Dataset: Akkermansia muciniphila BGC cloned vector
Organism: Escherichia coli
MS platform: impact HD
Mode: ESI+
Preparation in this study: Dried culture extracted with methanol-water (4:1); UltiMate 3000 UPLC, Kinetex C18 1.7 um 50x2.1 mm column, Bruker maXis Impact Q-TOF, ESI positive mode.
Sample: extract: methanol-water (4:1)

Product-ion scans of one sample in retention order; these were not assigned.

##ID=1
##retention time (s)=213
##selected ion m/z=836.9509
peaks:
344.183=1.00
230.114=0.83
331.164=0.63
725.418=0.46
227.105=0.41
296.198=0.30
345.187=0.23
836.948=0.21
707.410=0.20
395.264=0.19
//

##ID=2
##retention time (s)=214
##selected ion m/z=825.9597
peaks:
344.183=1.00
725.417=0.57
583.320=0.39
227.101=0.32
345.187=0.29
726.424=0.27
707.407=0.26
230.113=0.22
296.199=0.19
626.348=0.18
//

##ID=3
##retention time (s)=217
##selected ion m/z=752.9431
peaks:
360.194=1.00
263.140=0.29
361.193=0.17
751.436=0.09
639.357=0.08
229.156=0.08
381.187=0.06
620.343=0.05
296.201=0.05
//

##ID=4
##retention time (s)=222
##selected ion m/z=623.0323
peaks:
623.032=1.00
540.007=0.80
477.989=0.30
558.017=0.27
475.995=0.18
393.971=0.18
455.987=0.13
415.974=0.12
541.009=0.11
413.978=0.11
//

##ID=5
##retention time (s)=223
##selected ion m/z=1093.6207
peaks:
344.182=1.00
926.496=0.30
583.328=0.22
927.513=0.20
345.189=0.17
227.103=0.14
928.510=0.09
1032.617=0.08
585.323=0.06
472.270=0.05
//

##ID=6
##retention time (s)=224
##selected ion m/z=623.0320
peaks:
623.032=1.00
540.006=0.87
477.990=0.31
558.017=0.31
475.994=0.19
393.971=0.18
455.987=0.16
413.977=0.14
415.972=0.13
541.011=0.10
//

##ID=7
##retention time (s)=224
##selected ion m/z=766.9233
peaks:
409.208=1.00
344.183=0.95
508.277=0.92
583.324=0.88
381.214=0.34
480.282=0.30
310.140=0.30
227.104=0.29
607.344=0.28
509.281=0.27
//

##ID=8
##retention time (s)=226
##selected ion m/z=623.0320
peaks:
623.031=1.00
540.006=0.87
477.990=0.32
558.017=0.32
475.994=0.19
393.971=0.18
455.988=0.17
413.978=0.11
541.010=0.11
331.955=0.11
//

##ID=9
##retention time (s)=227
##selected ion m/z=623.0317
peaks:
623.032=1.00
540.007=0.88
477.989=0.37
558.016=0.32
475.993=0.19
455.989=0.18
393.971=0.18
413.977=0.12
541.010=0.11
415.972=0.10
//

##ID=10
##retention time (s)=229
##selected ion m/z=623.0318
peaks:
623.032=1.00
540.006=0.79
558.016=0.26
477.989=0.25
475.994=0.18
393.971=0.16
455.987=0.13
415.974=0.12
413.978=0.11
331.954=0.09
//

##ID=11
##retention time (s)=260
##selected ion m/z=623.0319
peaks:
623.032=1.00
540.006=0.81
477.988=0.33
558.014=0.27
475.994=0.18
393.971=0.17
455.987=0.15
413.976=0.12
415.972=0.11
541.009=0.10
//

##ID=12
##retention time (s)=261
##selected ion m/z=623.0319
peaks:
623.032=1.00
540.006=0.84
477.990=0.34
558.017=0.28
475.994=0.18
393.970=0.17
455.988=0.14
413.979=0.11
415.973=0.10
331.954=0.10
//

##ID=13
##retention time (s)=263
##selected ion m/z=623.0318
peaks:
623.032=1.00
540.006=0.85
477.990=0.30
558.017=0.28
393.972=0.20
475.994=0.18
455.988=0.16
413.977=0.12
415.973=0.11
541.012=0.10
//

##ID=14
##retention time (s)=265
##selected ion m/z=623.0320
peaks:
623.031=1.00
540.006=0.85
477.988=0.32
558.016=0.29
393.971=0.19
475.995=0.18
455.988=0.15
413.977=0.12
541.011=0.09
415.973=0.09
//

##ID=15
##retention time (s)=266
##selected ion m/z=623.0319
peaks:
623.032=1.00
540.006=0.82
477.989=0.31
558.018=0.27
475.994=0.16
455.987=0.14
393.971=0.14
413.976=0.13
415.974=0.10
541.009=0.09
//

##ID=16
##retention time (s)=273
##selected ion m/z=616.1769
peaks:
616.176=1.00
557.163=0.39
558.166=0.19
614.185=0.06
559.170=0.03
555.168=0.03
498.153=0.02
540.005=0.02
470.275=0.02
558.020=0.01
//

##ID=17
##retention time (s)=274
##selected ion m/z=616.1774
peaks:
616.178=1.00
557.163=0.39
558.167=0.16
614.182=0.06
559.169=0.04
498.150=0.04
555.169=0.03
540.005=0.01
556.166=0.01
499.156=0.01
//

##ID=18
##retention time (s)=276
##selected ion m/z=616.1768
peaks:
616.177=1.00
557.163=0.48
558.167=0.15
614.179=0.08
559.166=0.04
498.145=0.04
555.173=0.03
572.146=0.01
556.167=0.01
499.153=0.01
//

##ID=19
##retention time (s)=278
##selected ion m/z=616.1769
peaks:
616.177=1.00
557.163=0.35
558.165=0.15
614.177=0.06
555.174=0.03
498.148=0.02
559.171=0.02
540.009=0.02
572.150=0.02
560.168=0.01
//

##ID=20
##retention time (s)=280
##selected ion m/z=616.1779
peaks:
616.177=1.00
557.165=0.37
558.166=0.15
614.179=0.07
559.170=0.04
498.151=0.03
572.155=0.03
555.160=0.02
556.177=0.02
499.149=0.01
//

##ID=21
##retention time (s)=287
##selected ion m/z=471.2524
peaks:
431.217=1.00
311.258=0.30
413.204=0.16
432.221=0.10
447.182=0.09
195.004=0.06
312.265=0.05
120.967=0.04
351.253=0.04
448.182=0.03
//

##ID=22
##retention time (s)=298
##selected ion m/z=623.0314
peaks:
623.031=1.00
540.006=0.80
477.990=0.30
558.016=0.28
393.970=0.17
475.993=0.15
455.989=0.14
413.977=0.12
415.971=0.11
541.006=0.09
//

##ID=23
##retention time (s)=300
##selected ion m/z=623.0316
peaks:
623.031=1.00
540.006=0.70
477.989=0.26
558.017=0.24
393.972=0.16
455.988=0.15
475.993=0.14
415.973=0.12
413.977=0.10
331.954=0.09
//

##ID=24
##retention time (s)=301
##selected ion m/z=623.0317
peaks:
623.031=1.00
540.006=0.85
477.990=0.32
558.017=0.26
475.993=0.19
455.988=0.18
393.971=0.16
413.977=0.12
415.973=0.11
331.955=0.10
//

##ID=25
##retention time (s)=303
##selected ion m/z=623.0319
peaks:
623.032=1.00
540.006=0.77
477.990=0.25
558.018=0.23
475.993=0.16
415.972=0.13
393.970=0.13
455.987=0.12
413.977=0.10
541.006=0.08
//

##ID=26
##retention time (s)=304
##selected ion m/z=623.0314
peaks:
623.032=1.00
540.006=0.84
477.991=0.29
558.017=0.28
475.994=0.20
393.971=0.20
455.986=0.16
413.977=0.14
541.009=0.11
415.973=0.10
//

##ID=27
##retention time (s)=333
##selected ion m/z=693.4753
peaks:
693.476=1.00
549.488=0.30
550.489=0.16
551.496=0.04
121.104=0.03
280.269=0.03
//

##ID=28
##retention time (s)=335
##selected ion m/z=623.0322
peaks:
623.032=1.00
540.006=0.89
477.989=0.37
558.018=0.34
455.988=0.20
475.995=0.19
393.971=0.18
415.972=0.14
413.977=0.13
331.954=0.11
//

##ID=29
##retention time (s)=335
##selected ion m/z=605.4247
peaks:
605.424=1.00
//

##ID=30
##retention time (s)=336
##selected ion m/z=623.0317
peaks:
623.032=1.00
540.005=0.80
477.989=0.32
558.017=0.29
475.993=0.21
393.970=0.19
455.988=0.16
415.972=0.12
541.010=0.11
413.978=0.11
//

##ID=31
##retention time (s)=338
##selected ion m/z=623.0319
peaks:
623.033=1.00
540.006=0.87
477.989=0.33
558.017=0.33
393.971=0.22
475.994=0.21
455.987=0.17
413.975=0.14
415.973=0.13
541.009=0.11
//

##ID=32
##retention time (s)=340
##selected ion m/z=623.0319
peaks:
623.032=1.00
540.006=0.88
477.989=0.33
558.018=0.27
475.994=0.19
393.972=0.19
455.987=0.18
415.972=0.12
541.008=0.11
413.977=0.10
//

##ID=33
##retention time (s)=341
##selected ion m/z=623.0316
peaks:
623.032=1.00
540.006=0.78
477.990=0.31
558.016=0.23
393.971=0.18
475.995=0.16
455.986=0.14
413.977=0.11
541.007=0.10
415.974=0.09
//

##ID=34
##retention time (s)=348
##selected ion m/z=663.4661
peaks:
663.466=1.00
521.462=0.01
//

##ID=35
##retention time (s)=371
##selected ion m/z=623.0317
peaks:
623.032=1.00
540.007=0.92
477.989=0.35
558.017=0.31
393.972=0.21
475.993=0.19
455.986=0.19
413.978=0.14
331.953=0.10
541.010=0.10
//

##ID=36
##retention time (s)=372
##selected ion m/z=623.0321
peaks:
623.031=1.00
540.006=0.82
558.016=0.30
477.988=0.28
475.992=0.18
455.987=0.17
393.971=0.17
415.973=0.11
541.009=0.10
413.977=0.10
//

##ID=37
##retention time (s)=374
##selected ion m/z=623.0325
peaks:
623.033=1.00
540.006=0.84
477.990=0.33
558.017=0.24
475.994=0.17
393.971=0.17
455.989=0.15
415.973=0.11
413.977=0.11
541.009=0.09
//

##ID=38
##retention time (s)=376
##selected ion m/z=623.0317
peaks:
623.032=1.00
540.006=0.80
477.989=0.31
558.016=0.24
393.972=0.19
475.993=0.18
455.987=0.17
415.973=0.11
413.976=0.10
541.007=0.09
//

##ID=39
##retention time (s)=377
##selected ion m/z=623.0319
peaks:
623.031=1.00
540.006=0.77
477.989=0.32
558.016=0.26
475.993=0.16
455.987=0.14
393.971=0.14
413.976=0.10
415.971=0.09
331.957=0.09
//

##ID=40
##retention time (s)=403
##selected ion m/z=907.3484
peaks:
907.349=1.00
164.008=0.05
740.523=0.02
577.520=0.02
//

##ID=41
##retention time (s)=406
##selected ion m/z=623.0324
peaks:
623.032=1.00
540.006=0.79
477.989=0.28
558.016=0.25
455.987=0.16
393.971=0.16
475.993=0.14
413.977=0.13
415.971=0.10
541.008=0.10
//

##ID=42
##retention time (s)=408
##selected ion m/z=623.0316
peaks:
623.032=1.00
540.006=0.84
477.990=0.35
558.017=0.30
475.993=0.18
393.972=0.17
455.988=0.16
413.978=0.13
415.974=0.11
541.008=0.09
//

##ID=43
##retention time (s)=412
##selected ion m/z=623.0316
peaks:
623.032=1.00
540.005=0.95
477.990=0.34
558.017=0.30
475.993=0.20
393.971=0.17
455.988=0.15
413.977=0.12
415.973=0.11
541.009=0.10
//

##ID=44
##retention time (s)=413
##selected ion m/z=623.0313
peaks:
623.033=1.00
540.006=0.81
477.989=0.32
558.016=0.27
475.993=0.17
393.971=0.14
415.973=0.13
455.986=0.12
331.955=0.11
413.979=0.09
//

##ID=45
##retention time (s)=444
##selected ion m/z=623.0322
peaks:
623.033=1.00
540.006=0.87
477.990=0.36
558.015=0.26
475.993=0.20
393.971=0.19
455.988=0.18
413.978=0.13
415.972=0.10
541.008=0.10
//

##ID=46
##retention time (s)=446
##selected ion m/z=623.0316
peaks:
623.032=1.00
540.006=0.79
477.988=0.31
558.016=0.25
475.994=0.19
393.970=0.18
455.987=0.14
413.977=0.12
415.972=0.11
331.955=0.10
//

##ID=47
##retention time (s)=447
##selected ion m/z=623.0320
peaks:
623.033=1.00
540.006=0.84
477.990=0.33
558.016=0.30
393.972=0.20
475.994=0.18
455.988=0.15
415.973=0.13
413.976=0.12
541.010=0.12
//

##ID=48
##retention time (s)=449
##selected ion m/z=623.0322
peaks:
623.032=1.00
540.005=0.83
477.991=0.31
558.018=0.26
475.994=0.20
393.971=0.18
455.988=0.16
415.974=0.12
413.978=0.10
331.953=0.07
//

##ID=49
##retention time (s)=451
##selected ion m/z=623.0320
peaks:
623.032=1.00
540.006=0.73
477.990=0.27
558.016=0.24
475.993=0.15
455.986=0.14
393.971=0.13
413.975=0.09
415.973=0.08
331.957=0.08
//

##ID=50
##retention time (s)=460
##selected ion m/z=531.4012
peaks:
107.969=1.00
105.001=0.82
//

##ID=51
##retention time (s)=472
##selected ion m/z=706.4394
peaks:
706.438=1.00
563.505=0.64
564.507=0.23
355.284=0.17
185.989=0.16
413.204=0.13
663.396=0.09
565.506=0.08
478.230=0.08
703.460=0.08
//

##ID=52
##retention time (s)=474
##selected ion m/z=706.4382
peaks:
706.443=1.00
563.503=0.53
564.508=0.33
355.287=0.16
167.981=0.15
413.208=0.15
703.453=0.12
164.008=0.10
547.467=0.10
387.190=0.09
//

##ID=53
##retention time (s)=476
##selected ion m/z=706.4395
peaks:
706.442=1.00
563.508=0.50
564.508=0.20
167.981=0.16
413.207=0.15
547.467=0.11
124.938=0.10
164.008=0.10
185.990=0.08
478.231=0.08
//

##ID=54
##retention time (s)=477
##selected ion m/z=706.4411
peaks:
706.440=1.00
563.505=0.53
167.983=0.27
564.508=0.26
569.450=0.23
547.469=0.17
413.210=0.15
663.402=0.12
164.008=0.12
478.235=0.11
//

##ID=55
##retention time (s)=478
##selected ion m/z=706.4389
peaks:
706.438=1.00
563.501=0.36
164.008=0.15
564.507=0.15
355.291=0.14
569.456=0.13
478.233=0.12
120.967=0.11
413.201=0.10
167.982=0.10
//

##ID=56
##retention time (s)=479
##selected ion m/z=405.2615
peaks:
405.262=1.00
293.138=0.09
403.253=0.05
//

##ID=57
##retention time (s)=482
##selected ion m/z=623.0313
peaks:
623.031=1.00
540.006=0.78
477.990=0.31
475.991=0.22
558.016=0.22
393.970=0.19
455.984=0.13
415.973=0.13
413.976=0.13
541.008=0.12
//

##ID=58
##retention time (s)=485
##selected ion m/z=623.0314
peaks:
623.033=1.00
540.004=0.76
558.014=0.35
477.993=0.33
393.971=0.25
475.993=0.17
413.975=0.17
415.973=0.11
331.955=0.11
455.986=0.10
//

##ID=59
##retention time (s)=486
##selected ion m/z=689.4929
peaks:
547.472=1.00
548.476=0.44
549.486=0.22
237.224=0.17
311.260=0.12
238.229=0.09
687.450=0.07
137.136=0.07
550.494=0.06
686.450=0.06
//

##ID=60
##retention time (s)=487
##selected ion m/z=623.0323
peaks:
623.031=1.00
540.006=0.88
477.991=0.27
558.013=0.24
393.969=0.17
475.994=0.15
455.982=0.12
415.970=0.12
541.013=0.11
413.978=0.10
//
